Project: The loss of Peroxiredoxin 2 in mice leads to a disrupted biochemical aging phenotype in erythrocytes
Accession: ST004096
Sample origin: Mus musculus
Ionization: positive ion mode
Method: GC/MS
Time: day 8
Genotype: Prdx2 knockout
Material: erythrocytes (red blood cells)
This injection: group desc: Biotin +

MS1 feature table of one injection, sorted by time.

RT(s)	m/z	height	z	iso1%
181	206.3	9.5e4	-	-
182	213.5	6.4e4	-	-
183	203.1	2.3e5	-	-
183	211.0	7.1e4	-	-
184	204.0	1.7e5	-	-
184	183.9	1.1e5	-	-
185	256.5	9.6e4	-	-
185	92.5	6.9e4	-	-
186	99.1	2.0e5	-	-
187	282.2	7.2e4	-	-
187	121.2	6.5e4	-	-
187	165.2	5.9e4	-	-
187	142.7	1.5e5	-	-
187	158.4	1.1e5	-	-
187	114.1	1.0e5	-	-
187	128.2	9.9e4	-	-
187	159.2	1.2e5	-	-
188	68.6	2.8e5	-	-
188	120.2	1.7e5	-	-
188	152.4	1.4e5	-	-
189	150.2	1.9e5	-	-
189	99.2	1.3e5	-	-
189	52.0	1.2e5	-	-
189	152.1	2.6e5	-	-
189	117.2	1.0e5	-	-
190	120.1	2.3e5	-	-
190	130.7	1.7e5	-	-
190	185.2	6.6e4	-	-
191	152.1	1.9e5	-	-
191	67.0	1.4e5	-	-
191	98.1	1.3e5	-	-
191	53.1	1.0e5	-	-
191	180.5	1.0e5	-	-
191	144.1	8.7e4	-	-
191	179.5	7.0e4	-	-
191	121.0	6.5e4	-	-
191	151.8	2.7e5	-	-
191	182.1	2.5e5	-	-
191	115.0	2.3e5	-	-
191	145.1	2.0e5	-	-
191	132.1	1.9e5	-	-
191	95.0	1.9e5	-	-
191	150.7	1.7e5	-	-
191	92.3	1.6e5	-	-
191	139.1	1.6e5	-	-
191	106.9	1.2e5	-	-
191	51.2	1.2e5	-	-
191	101.1	1.1e5	-	-
191	61.0	1.1e5	-	-
191	105.1	9.6e4	-	-
191	138.3	8.1e4	-	-
191	123.1	6.1e4	-	-
191	137.1	2.4e5	-	-
191	79.0	1.6e5	-	-
191	87.0	1.5e5	-	-
191	91.9	6.2e4	-	-
192	281.2	2.6e5	-	-
192	60.1	2.4e5	-	-
192	88.2	1.8e5	-	-
192	87.9	1.7e5	-	-
192	186.2	1.2e5	-	-
192	206.6	1.2e5	-	-
193	280.7	1.2e5	-	-
193	267.1	8.0e4	-	-
193	205.8	6.0e4	-	-
193	95.2	6.8e4	-	-
193	77.8	6.5e4	-	-
194	119.7	1.1e5	-	-
194	242.4	7.5e4	-	-
195	96.1	1.3e5	-	-
195	176.2	8.8e4	-	-
195	206.1	7.9e4	-	-
195	186.0	7.2e4	-	-
195	177.1	6.3e4	-	-
195	99.8	1.6e5	-	-
195	66.1	1.2e5	-	-
195	84.1	8.0e4	-	-
196	186.9	9.1e4	-	-
196	97.1	1.9e5	1	13
197	174.9	9.0e4	-	-
197	135.1	7.0e4	-	-
197	114.7	6.1e4	-	-
197	153.1	1.8e5	-	-
197	116.1	1.6e5	-	-
197	282.1	1.1e5	-	-
197	154.1	7.6e4	-	-
197	149.7	6.4e4	-	-
197	145.9	6.4e4	-	-
198	95.0	2.9e5	-	-
198	117.1	2.7e5	-	-
198	93.0	2.5e5	-	-
198	206.3	1.2e5	-	-
198	150.3	1.1e5	-	-
198	85.0	9.1e4	-	-
198	68.0	8.4e4	-	-
198	283.1	7.1e4	-	-
198	143.1	1.4e5	-	-
198	83.2	1.1e5	-	-
198	169.6	6.5e4	1	19
198	115.1	8.5e4	-	-
198	267.1	6.9e4	-	-
198	114.2	6.2e4	-	-
198	120.2	1.3e5	-	-
198	209.1	1.1e5	1	25
198	54.1	9.6e4	-	-
198	208.1	2.5e5	-	-
198	88.3	2.4e5	-	-
198	196.2	1.8e5	1	11
198	133.1	1.7e5	-	-
198	205.1	1.4e5	-	-
198	119.1	7.1e4	-	-
199	132.3	6.6e4	-	-
199	86.4	8.9e4	-	-
200	187.5	1.5e5	-	-
200	80.8	6.8e4	-	-
200	266.9	7.7e4	-	-
201	51.1	7.8e4	-	-
201	142.1	6.0e4	-	-
201	98.9	1.9e5	-	-
201	104.1	1.2e5	-	-
201	283.2	7.3e4	1	27
201	68.3	7.0e4	-	-
202	133.1	1.3e5	-	-
202	63.0	7.0e4	-	-
202	67.0	1.9e5	-	-
202	52.2	1.5e5	-	-
202	132.2	1.4e5	-	-
202	113.1	1.2e5	-	-
202	130.1	1.2e5	-	-
202	205.2	1.1e5	-	-
202	51.1	9.8e4	-	-
202	221.1	7.2e4	-	-
203	65.5	1.5e5	-	-
203	113.5	1.5e5	-	-
203	206.4	1.1e5	-	-
203	52.0	8.5e4	-	-
203	119.2	1.3e5	-	-
203	200.2	7.0e4	-	-
203	84.1	1.5e5	-	-
203	78.1	1.3e5	-	-
203	79.2	6.4e4	-	-
203	84.8	2.2e5	-	-
204	50.4	6.3e4	-	-
204	98.9	1.3e5	-	-
204	67.6	2.0e5	-	-
204	208.7	6.5e4	-	-
204	156.4	1.1e5	-	-
204	237.1	8.1e4	-	-
204	96.2	6.8e4	-	-
205	64.9	2.4e5	-	-
205	99.3	1.9e5	-	-
205	114.1	1.4e5	-	-
205	65.6	1.3e5	-	-
205	128.1	1.2e5	-	-
205	88.1	1.0e5	-	-
205	205.9	7.3e4	-	-
205	140.4	6.7e4	-	-
205	157.1	2.0e5	-	-
205	53.1	1.5e5	-	-
205	141.2	1.3e5	-	-
205	98.2	1.1e5	-	-
205	105.0	9.2e4	-	-
205	62.1	8.6e4	-	-
205	89.0	7.6e4	-	-
205	96.9	6.8e4	-	-
205	242.1	6.1e4	-	-
205	240.9	5.9e4	-	-
205	67.1	1.6e5	-	-
205	95.9	8.0e4	-	-
205	243.1	7.2e4	-	-
206	267.1	1.2e5	-	-
206	268.1	7.5e4	-	-
206	283.2	7.5e4	-	-
207	128.3	1.8e5	-	-
207	56.1	1.6e5	-	-
207	55.2	1.4e5	-	-
207	113.9	8.6e4	-	-
207	157.2	7.3e4	-	-
207	127.4	6.8e4	-	-
207	59.7	6.0e4	-	-
208	206.1	7.6e4	-	-
209	145.9	1.1e5	-	-
209	206.5	1.0e5	-	-
209	209.2	7.1e4	-	-
210	170.4	1.8e5	-	-
210	128.8	1.3e5	-	-
210	169.6	1.0e5	-	-
210	158.1	2.8e5	-	-
210	170.2	2.6e5	-	-
210	132.0	2.3e5	-	-
210	171.0	2.0e5	-	-
210	103.0	1.6e5	-	-
210	146.2	1.6e5	-	-
210	128.0	1.5e5	-	-
210	66.1	1.1e5	-	-
210	145.2	7.5e4	-	-
210	159.1	7.4e4	-	-
210	96.9	6.7e4	-	-
210	83.0	6.1e4	-	-
210	171.4	2.8e5	-	-
210	129.5	2.0e5	-	-
210	96.3	8.5e4	-	-
210	194.0	8.1e4	-	-
210	65.4	8.1e4	-	-
210	50.4	6.9e4	-	-
210	238.2	6.4e4	-	-
211	237.2	1.5e5	-	-
211	89.1	6.3e4	-	-
211	68.1	2.8e5	-	-
211	111.0	1.2e5	-	-
211	53.1	1.1e5	-	-
211	52.1	1.4e5	-	-
212	179.2	6.8e4	-	-
212	178.2	2.1e5	-	-
212	162.0	1.4e5	-	-
212	161.3	9.1e4	-	-
212	149.5	8.4e4	-	-
213	265.0	7.5e4	-	-
213	150.2	7.5e4	-	-
213	186.2	1.0e5	-	-
213	111.1	7.8e4	-	-
213	194.2	7.1e4	-	-
213	121.0	5.9e4	-	-
213	267.2	6.2e4	-	-
213	155.2	1.6e5	-	-
213	96.1	1.3e5	-	-
213	126.0	1.1e5	-	-
214	129.2	2.4e5	-	-
214	83.3	2.2e5	-	-
214	127.3	1.9e5	-	-
214	139.9	1.8e5	-	-
214	88.1	1.6e5	-	-
214	65.5	1.2e5	-	-
214	67.1	1.1e5	-	-
214	79.0	1.0e5	-	-
214	63.1	9.0e4	-	-
214	82.1	8.7e4	-	-
214	138.8	8.2e4	-	-
214	81.2	7.7e4	-	-
214	140.3	2.3e5	-	-
214	53.0	2.1e5	-	-
214	154.3	1.6e5	-	-
214	126.2	1.0e5	-	-
215	206.5	1.3e5	-	-
216	281.1	2.6e5	1	29
216	60.2	9.0e4	-	-
216	88.1	8.4e4	-	-
216	68.5	9.1e4	-	-
216	249.1	6.6e4	-	-
216	187.7	2.0e5	-	-
217	66.2	7.9e4	-	-
217	189.9	7.4e4	-	-
218	105.1	2.4e5	1	14
218	104.2	8.2e4	-	-
218	206.2	6.8e4	-	-
218	79.1	6.1e4	-	-
218	129.1	1.8e5	-	-
218	283.1	6.6e4	-	-
218	91.3	6.1e4	-	-
219	145.1	1.3e5	-	-
219	146.3	1.1e5	-	-
219	61.1	6.3e4	-	-
219	54.1	8.4e4	-	-
219	68.3	7.0e4	-	-
219	52.1	7.0e4	-	-
220	70.1	2.4e5	-	-
220	56.1	2.2e5	-	-
220	57.1	2.5e5	-	-
220	85.2	8.4e4	-	-
220	115.2	1.4e5	-	-
220	102.0	1.2e5	-	-
220	98.0	7.2e4	-	-
220	50.4	6.0e4	-	-
221	100.2	2.2e5	-	-
221	173.2	1.2e5	-	-
221	128.3	1.1e5	-	-
221	101.2	1.1e5	-	-
221	157.0	1.0e5	-	-
221	114.0	7.3e4	-	-
221	142.2	6.8e4	-	-
221	53.1	6.5e4	-	-
221	66.5	6.1e4	-	-
221	120.0	2.2e5	-	-
222	105.0	1.7e5	-	-
222	206.0	8.7e4	-	-
222	252.1	7.9e4	-	-
222	204.1	6.0e4	-	-
222	193.1	2.3e5	-	-
222	280.2	2.1e5	-	-
222	209.1	1.4e5	-	-
222	249.0	1.3e5	-	-
222	251.1	1.1e5	-	-
222	279.2	1.1e5	-	-
222	253.0	6.1e4	-	-
222	85.2	1.9e5	-	-
223	204.5	1.4e5	-	-
223	208.1	2.4e5	-	-
223	117.1	1.8e5	-	-
223	190.1	1.7e5	-	-
223	132.0	1.4e5	-	-
223	225.0	6.9e4	-	-
223	118.2	6.9e4	-	-
223	83.1	6.4e4	-	-
223	218.2	2.2e5	-	-
223	115.1	2.1e5	-	-
223	71.0	2.0e5	-	-
223	103.0	1.7e5	-	-
223	119.1	1.5e5	-	-
223	173.8	1.2e5	-	-
223	174.4	1.0e5	-	-
223	95.0	9.6e4	-	-
224	134.4	8.2e4	-	-
224	102.2	5.9e4	-	-
225	66.1	1.1e5	-	-
226	141.0	7.3e4	-	-
226	280.6	9.7e4	-	-
227	147.8	2.0e5	-	-
227	170.1	9.7e4	-	-
227	103.1	8.9e4	-	-
227	284.1	6.8e4	-	-
227	105.1	1.4e5	-	-
227	126.1	1.2e5	-	-
227	66.1	1.0e5	-	-
227	51.1	7.6e4	-	-
227	267.1	6.2e4	-	-
228	206.1	8.9e4	-	-
229	264.9	7.5e4	-	-
229	125.8	9.0e4	1	12
230	84.0	7.5e4	-	-
230	116.1	1.3e5	-	-
230	149.1	9.6e4	-	-
231	209.1	9.0e4	-	-
231	117.0	8.7e4	-	-
231	92.9	6.0e4	-	-
232	142.2	1.4e5	-	-
232	131.3	1.0e5	-	-
232	280.7	1.0e5	-	-
232	63.0	8.0e4	-	-
233	114.0	1.4e5	-	-
233	119.5	9.0e4	-	-
233	68.0	7.1e4	-	-
233	54.1	2.7e5	-	-
233	68.2	1.4e5	-	-
233	53.2	7.9e4	-	-
233	197.6	2.6e5	-	-
233	84.0	2.4e5	-	-
233	96.9	2.0e5	-	-
233	154.1	1.9e5	1	11
233	113.2	1.9e5	-	-
233	181.6	1.5e5	-	-
233	51.1	1.5e5	-	-
233	99.1	1.3e5	-	-
233	106.1	1.3e5	-	-
233	96.1	1.2e5	-	-
233	50.3	7.4e4	-	-
233	52.1	7.2e4	-	-
233	124.6	6.7e4	-	-
233	67.3	6.3e4	-	-
234	63.2	6.9e4	-	-
234	189.2	8.3e4	-	-
234	120.1	2.6e5	1	15
234	132.8	8.4e4	-	-
234	267.1	6.6e4	-	-
234	104.4	6.3e4	-	-
235	105.1	2.6e5	-	-
235	119.1	1.1e5	-	-
235	130.9	5.9e4	-	-
236	99.6	7.9e4	-	-
236	170.1	9.3e4	-	-
236	248.2	9.6e4	-	-
236	131.1	8.1e4	-	-
236	66.1	7.8e4	-	-
237	52.2	6.9e4	-	-
237	86.4	6.8e4	-	-
237	206.4	1.4e5	-	-
237	146.1	7.7e4	-	-
237	157.3	2.8e5	1	19
238	280.7	9.9e4	-	-
238	143.1	8.9e4	-	-
238	67.1	7.3e4	-	-
238	130.2	6.6e4	-	-
238	81.9	6.5e4	-	-
238	119.5	6.7e4	-	-
240	52.2	7.3e4	-	-
240	267.1	7.2e4	-	-
240	191.1	1.2e5	-	-
240	209.1	1.2e5	-	-
240	251.1	8.8e4	1	26
241	145.6	8.0e4	-	-
241	51.2	7.7e4	-	-
241	221.0	6.8e4	-	-
241	63.0	7.0e4	-	-
241	131.3	6.3e4	-	-
242	98.2	2.5e5	-	-
242	96.1	8.0e4	-	-
242	70.1	2.8e5	-	-
242	97.9	2.6e5	-	-
242	124.1	1.9e5	-	-
242	55.1	1.8e5	-	-
242	84.1	1.3e5	-	-
